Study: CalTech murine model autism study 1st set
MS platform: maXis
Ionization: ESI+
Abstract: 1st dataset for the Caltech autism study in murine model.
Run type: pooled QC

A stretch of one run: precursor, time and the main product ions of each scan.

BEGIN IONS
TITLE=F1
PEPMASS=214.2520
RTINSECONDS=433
80.9445 132
106.9980 114
118.0235 114
121.0295 106
132.9566 172
133.9740 150
137.0381 158
147.1153 75
148.9433 145
150.9672 48
157.0088 150
162.0267 101
172.9752 211
173.9694 110
174.9905 106
183.9890 167
189.9736 238
191.9727 273
194.9417 92
197.9759 101
200.8568 158
209.9787 233
211.0169 57
214.2499 999
END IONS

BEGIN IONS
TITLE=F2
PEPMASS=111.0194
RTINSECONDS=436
77.9990 84
79.0188 78
82.9933 89
87.0034 999
88.0035 167
88.0230 151
89.0016 78
91.0142 95
96.0085 162
97.0077 240
97.0370 119
99.0123 221
100.0121 189
106.0132 105
109.0191 78
111.0216 89
END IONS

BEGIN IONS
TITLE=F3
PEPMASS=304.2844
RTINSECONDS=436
82.9466 78
83.0832 107
112.9659 97
113.0576 61
134.9992 61
153.9719 78
230.8679 36
234.8196 68
243.1893 49
256.0024 78
256.2660 242
257.2682 71
263.9751 91
274.0881 126
275.0914 61
285.2417 55
286.9000 65
304.2867 999
END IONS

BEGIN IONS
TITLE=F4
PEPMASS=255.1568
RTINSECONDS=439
83.0173 80
130.9777 110
132.9602 60
133.0861 94
139.0019 63
150.9666 67
154.9756 100
176.8970 67
176.9890 100
188.9718 74
191.9687 94
192.1176 84
192.9518 67
192.9916 154
195.1314 100
205.8565 60
206.0539 117
206.9883 97
220.0061 90
222.0052 47
224.1068 154
230.9435 87
239.1413 67
248.9153 97
255.1551 999
END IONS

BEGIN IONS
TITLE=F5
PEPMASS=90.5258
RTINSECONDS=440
79.0167 278
86.0180 105
87.0022 606
88.0032 206
88.0230 999
END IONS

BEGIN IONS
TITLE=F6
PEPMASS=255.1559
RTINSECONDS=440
89.0524 114
98.9793 209
118.0835 162
127.0600 157
130.9644 162
131.0021 128
145.0326 100
150.9505 124
158.0204 109
159.9650 119
160.9039 109
161.0046 119
163.1485 114
166.0553 162
177.0172 81
183.9279 114
189.9782 105
191.9733 252
212.9266 114
214.9898 252
223.1313 185
231.0141 114
232.9327 105
233.0721 128
237.0436 76
238.2256 100
239.1385 128
247.0482 105
255.1537 999
END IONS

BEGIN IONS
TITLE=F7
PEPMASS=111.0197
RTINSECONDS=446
77.9974 266
87.0047 999
88.0229 152
88.9978 105
90.0073 131
96.0096 405
98.0089 105
99.0112 97
100.0109 628
107.0312 114
109.0189 472
111.0208 223
END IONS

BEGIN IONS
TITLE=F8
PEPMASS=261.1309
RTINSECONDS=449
86.9514 124
91.0523 108
116.9457 116
125.0335 95
151.0333 141
159.0179 87
167.0703 91
170.9996 137
176.0186 83
177.0211 79
183.0909 141
183.1164 100
187.0734 95
190.0847 116
190.9855 112
195.0308 75
196.0188 104
200.9825 75
207.0273 100
207.9946 112
209.9760 112
229.0891 91
237.0191 129
241.9106 95
244.9397 129
261.1314 999
END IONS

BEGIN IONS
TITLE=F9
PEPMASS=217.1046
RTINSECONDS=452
84.9574 74
98.9800 134
124.0854 158
135.9244 139
151.9358 109
158.0156 94
165.9987 158
166.9151 119
174.9848 54
175.9082 183
176.9541 79
176.9723 143
192.9706 168
198.1077 153
204.1048 163
211.0081 119
217.1059 999
END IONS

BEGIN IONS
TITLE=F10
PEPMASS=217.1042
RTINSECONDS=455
80.9444 46
111.1194 92
133.9317 73
135.9227 46
140.8951 79
151.0070 129
151.9357 49
153.9309 66
156.0179 158
158.0104 79
158.0546 69
174.8946 86
174.9525 139
176.9552 73
180.0013 66
192.9795 76
193.0042 63
194.9672 109
194.9909 63
199.1054 59
199.9113 76
200.1201 40
200.2013 96
212.9956 63
214.1050 132
217.1061 999
END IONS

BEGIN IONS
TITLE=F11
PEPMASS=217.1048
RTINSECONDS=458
83.0208 110
116.9876 79
133.9345 145
134.8883 79
140.0028 273
141.0026 106
156.8870 92
158.9677 70
159.0083 198
170.9788 114
174.9591 132
177.0073 123
181.1127 123
186.0012 136
192.9792 114
194.9854 207
197.1043 163
198.1010 128
198.8978 92
201.0016 145
201.1244 88
207.0532 75
217.1015 999
END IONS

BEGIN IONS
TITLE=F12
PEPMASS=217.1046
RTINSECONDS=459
93.9568 63
118.9701 69
133.9304 144
133.9576 101
133.9749 75
134.0114 63
134.8834 69
135.0060 49
137.0002 107
139.9891 95
152.9702 72
158.0082 66
158.9736 60
174.9585 92
175.0222 66
176.9491 66
176.9807 104
177.0102 43
182.0067 69
184.9830 69
186.0051 60
192.9122 63
193.9667 89
194.0380 75
195.0135 63
199.1395 89
199.1665 35
200.1218 78
203.0504 52
204.0896 135
204.9320 58
212.9894 78
217.1021 999
END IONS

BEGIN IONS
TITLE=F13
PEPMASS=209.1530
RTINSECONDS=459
84.9600 68
125.9872 320
126.9735 84
137.9913 144
150.0053 104
150.0656 116
151.0556 108
157.0095 188
158.0034 136
162.8680 132
166.9599 52
168.0748 84
173.0105 84
176.0482 140
179.1039 96
185.9516 44
197.0934 156
203.8700 72
205.1356 164
206.0108 56
209.1552 999
END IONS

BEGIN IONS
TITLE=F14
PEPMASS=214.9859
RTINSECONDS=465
80.9462 131
85.1006 229
105.0293 164
131.9283 401
132.9597 426
133.9277 156
136.0740 131
142.9376 156
144.0341 213
149.9451 311
150.8967 229
154.8990 213
172.9528 188
174.8997 164
176.9949 197
190.9851 172
191.9708 999
192.0163 426
192.9609 188
196.9589 287
201.0081 213
201.9878 262
206.9788 188
209.9847 434
210.9818 254
END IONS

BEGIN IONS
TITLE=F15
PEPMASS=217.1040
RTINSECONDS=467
97.9902 90
98.9732 102
112.0744 61
129.0695 114
133.9290 224
133.9639 77
137.0535 110
153.0093 86
153.9374 98
157.9269 90
158.0115 77
174.8882 106
174.9578 163
174.9938 285
176.0217 122
176.0903 163
191.1341 139
191.9943 94
192.9086 114
192.9873 82
193.9893 73
194.0477 82
198.9204 90
204.0566 143
208.9953 53
210.9760 45
212.9895 86
217.1045 999
END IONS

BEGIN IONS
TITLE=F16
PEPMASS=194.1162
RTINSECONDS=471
125.9647 134
130.9655 51
132.9553 122
134.9675 118
135.0016 153
135.0435 275
136.9352 83
140.9533 102
140.9950 189
146.9947 71
152.9291 102
153.0156 114
160.0355 110
162.0728 110
170.0864 98
170.9834 106
171.9478 157
179.9858 126
180.0676 145
183.0266 94
185.1302 51
188.9553 189
194.1186 999
END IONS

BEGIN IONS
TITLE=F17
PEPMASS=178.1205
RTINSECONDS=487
114.0920 56
114.9685 70
117.9625 86
119.0455 81
126.9664 58
135.9231 106
135.9597 33
137.9205 81
141.0208 83
155.9257 120
159.0031 61
159.0237 89
178.1210 999
END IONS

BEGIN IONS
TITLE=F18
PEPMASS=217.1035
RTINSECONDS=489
115.9629 89
128.9857 89
133.9289 447
139.9999 120
142.0830 54
151.9394 113
152.9808 136
156.8897 144
156.9839 54
174.9044 128
174.9556 74
175.9108 89
176.0184 66
176.9538 74
191.0021 105
192.9670 86
194.9571 144
198.0282 109
198.9011 117
202.8839 136
217.1022 999
END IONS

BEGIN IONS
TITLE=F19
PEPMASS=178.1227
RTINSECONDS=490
98.9729 67
119.0467 111
135.9272 73
137.0689 55
140.9950 55
151.0095 96
153.9351 146
154.9428 111
173.9390 85
178.1204 999
END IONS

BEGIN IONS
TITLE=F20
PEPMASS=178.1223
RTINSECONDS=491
97.9400 117
97.9901 89
108.0545 77
108.9847 105
110.9682 97
119.0467 154
135.9271 542
144.9682 109
153.9363 85
155.9348 150
155.9655 65
159.9706 113
173.0078 154
174.9550 93
176.0982 125
178.1236 999
END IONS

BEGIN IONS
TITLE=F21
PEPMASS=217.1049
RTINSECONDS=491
90.9784 73
98.9760 104
132.9574 61
133.9306 165
134.0717 119
134.9801 131
135.9256 300
141.9695 85
142.1255 69
145.0699 81
146.1057 77
151.9362 230
154.0874 81
156.8896 96
157.8905 92
158.0106 77
158.8928 96
161.0396 77
169.9493 54
174.8983 85
174.9567 88
174.9836 88
175.9847 73
176.9521 100
192.9046 73
193.1003 119
194.9647 104
195.0549 127
195.9675 100
201.0229 85
217.1040 999
END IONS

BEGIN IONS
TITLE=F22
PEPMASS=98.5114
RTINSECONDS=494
77.0008 578
82.9967 657
87.0017 999
88.0036 631
97.0088 631
END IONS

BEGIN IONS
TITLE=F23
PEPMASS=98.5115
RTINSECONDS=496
87.0043 999
88.0039 195
96.0100 296
97.0078 178
END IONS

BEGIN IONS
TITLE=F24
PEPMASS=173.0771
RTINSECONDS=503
117.9679 96
124.0689 92
125.9592 64
126.9868 43
130.0595 92
131.9296 82
131.9462 57
133.9273 213
138.9668 100
140.0387 135
149.9378 92
150.0172 75
151.0894 96
151.9410 85
153.9583 167
154.9670 100
155.9922 85
156.8882 75
161.0431 96
173.0792 999
END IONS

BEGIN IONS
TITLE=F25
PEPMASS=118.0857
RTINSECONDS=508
104.9403 58
118.0868 999
END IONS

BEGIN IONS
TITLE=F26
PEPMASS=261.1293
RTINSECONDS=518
98.9727 168
173.0111 116
179.1416 63
190.9684 60
206.0070 93
229.0186 71
235.8940 183
237.0308 52
245.0411 108
256.9926 112
261.1286 999
END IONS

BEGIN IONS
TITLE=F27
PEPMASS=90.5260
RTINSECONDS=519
81.9632 53
87.0030 999
88.0028 213
88.0230 303
END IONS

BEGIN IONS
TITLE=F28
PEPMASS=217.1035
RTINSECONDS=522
98.9745 65
106.0362 83
131.9432 40
133.9279 120
135.9276 55
148.0489 85
150.9686 45
151.9494 100
152.9748 78
156.0925 63
156.8921 135
160.9873 28
174.9597 130
176.9489 35
186.0932 45
186.1155 75
192.9744 125
205.9866 60
212.9985 60
215.1287 85
217.1036 999
END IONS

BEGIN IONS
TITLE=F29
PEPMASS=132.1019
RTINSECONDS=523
74.9558 143
86.0947 738
88.0063 104
97.0057 125
101.0085 132
111.0219 167
113.0473 49
113.9600 45
115.0746 59
120.0264 143
132.1030 999
END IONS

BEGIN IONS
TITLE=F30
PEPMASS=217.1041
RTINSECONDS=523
74.9298 98
80.9480 95
133.9291 200
134.8865 95
134.9570 77
135.9228 62
142.9581 98
146.9734 77
151.9414 168
158.0073 120
159.0748 55
163.1441 106
174.8999 84
174.9550 376
176.9789 95
178.9457 44
183.0004 66
185.0832 135
191.9955 87
192.9075 80
193.9660 47
194.9586 69
194.9849 58
199.1458 66
205.0770 84
207.9996 128
210.9299 109
212.9185 87
212.9915 87
217.1047 999
END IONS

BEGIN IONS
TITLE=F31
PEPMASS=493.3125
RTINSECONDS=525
79.0215 62
123.0577 50
137.1314 52
162.9051 42
219.0722 60
232.8129 54
234.0720 62
243.0493 44
260.1056 42
269.9570 42
271.8883 58
278.9081 58
296.7795 70
311.0430 60
346.2660 44
358.0415 42
367.0883 42
373.8701 46
377.9138 48
383.0025 62
388.8754 50
404.7946 46
409.6903 62
429.1633 44
430.6652 48
433.9602 62
440.0331 64
442.1881 52
446.1570 95
447.1841 72
450.0040 66
452.8603 52
462.8053 91
469.2220 48
471.1990 99
493.3137 999
END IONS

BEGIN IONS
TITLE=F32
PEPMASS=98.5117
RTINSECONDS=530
77.9993 428
82.9944 285
87.0033 488
88.0042 928
95.0098 416
95.9899 309
96.0096 999
END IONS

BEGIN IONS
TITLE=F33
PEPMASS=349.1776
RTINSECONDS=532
125.9851 88
126.0317 112
130.9312 98
143.1032 112
153.0931 88
180.8913 98
184.0708 133
191.8395 42
196.0665 88
231.0596 98
236.1211 88
241.9062 70
247.0825 88
248.8863 56
264.2787 60
264.9196 123
264.9613 203
268.8500 116
283.1306 91
284.9323 74
299.9536 74
301.8151 74
309.1749 60
326.9429 147
330.9163 39
347.1504 67
349.1801 999
END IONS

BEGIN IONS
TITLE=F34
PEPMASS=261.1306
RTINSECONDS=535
136.9231 124
140.9637 69
159.0068 111
179.0081 129
184.8789 133
186.9433 77
195.0134 56
195.9680 129
220.8645 90
222.1381 116
222.9439 99
225.0728 120
245.0370 86
256.9227 107
261.1300 999
END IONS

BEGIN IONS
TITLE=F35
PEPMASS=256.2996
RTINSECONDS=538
115.9645 51
132.9593 53
140.9197 60
149.9602 68
150.9650 48
159.1287 68
165.1621 55
175.0297 53
192.8746 36
194.8738 72
198.8969 43
209.9868 123
210.8812 77
214.0835 55
214.9922 89
215.0237 60
215.8902 186
224.9607 55
225.1398 55
226.8455 75
228.9271 80
230.8973 77
231.1719 72
233.8950 75
234.9290 65
239.1492 41
241.0979 41
249.0476 72
249.9566 70
251.9028 65
256.3023 999
END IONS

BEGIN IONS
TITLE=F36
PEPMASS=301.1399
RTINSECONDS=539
135.0793 51
140.8979 53
166.9889 36
174.8994 95
174.9933 42
176.8928 35
176.9840 51
186.9897 51
191.1441 36
202.8745 44
204.9269 33
210.9204 47
210.9904 67
215.1253 44
217.8799 38
221.9033 58
234.9410 60
239.9798 45
241.9158 49
246.0774 49
254.0949 36
261.9405 55
271.0874 51
276.1123 45
276.9391 124
277.9215 87
280.8749 53
281.8146 55
281.9084 60
283.1687 35
284.8154 35
286.9673 60
289.1572 36
294.8887 56
296.9552 36
301.1427 999
END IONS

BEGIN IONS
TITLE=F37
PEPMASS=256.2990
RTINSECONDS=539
84.0244 97
95.0170 143
123.1166 92
132.9565 382
136.9323 147
175.9379 51
188.0316 101
191.9688 447
195.1398 124
198.9688 83
201.0695 97
204.1329 170
208.8840 184
214.9635 106
215.8941 327
217.1568 143
228.8936 152
229.0338 87
231.9055 69
233.9030 64
240.1548 78
245.1590 97
252.9550 157
256.3015 999
END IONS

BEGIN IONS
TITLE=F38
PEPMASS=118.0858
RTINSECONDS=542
94.9453 124
104.9380 61
118.0875 999
END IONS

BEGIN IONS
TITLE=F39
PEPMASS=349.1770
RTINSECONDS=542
89.0609 81
123.0471 95
137.1307 113
153.0536 118
162.9279 108
176.0392 81
185.8934 127
207.0625 131
211.0501 149
227.2021 181
243.9035 72
251.7893 158
254.9418 136
255.1741 145
256.8835 108
260.9682 81
264.2524 99
271.0703 176
276.9649 185
280.1070 145
286.7321 140
286.9069 81
287.9505 104
288.8720 72
302.9653 90
304.8426 86
304.9317 99
304.9642 108
305.0443 122
306.9648 145
310.3584 99
318.9633 86
320.9417 90
332.1843 99
347.0753 81
349.1820 999
END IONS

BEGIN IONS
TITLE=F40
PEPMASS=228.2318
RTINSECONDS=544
113.9626 40
116.9798 71
125.9835 47
133.9693 71
134.9941 54
140.0050 61
144.9705 54
153.9436 80
158.0093 68
162.0060 71
165.0210 42
180.9970 40
181.0232 61
182.8650 26
185.2063 66
186.9463 38
188.9812 49
193.0833 42
194.1335 35
205.9972 66
212.1428 85
228.2315 999
END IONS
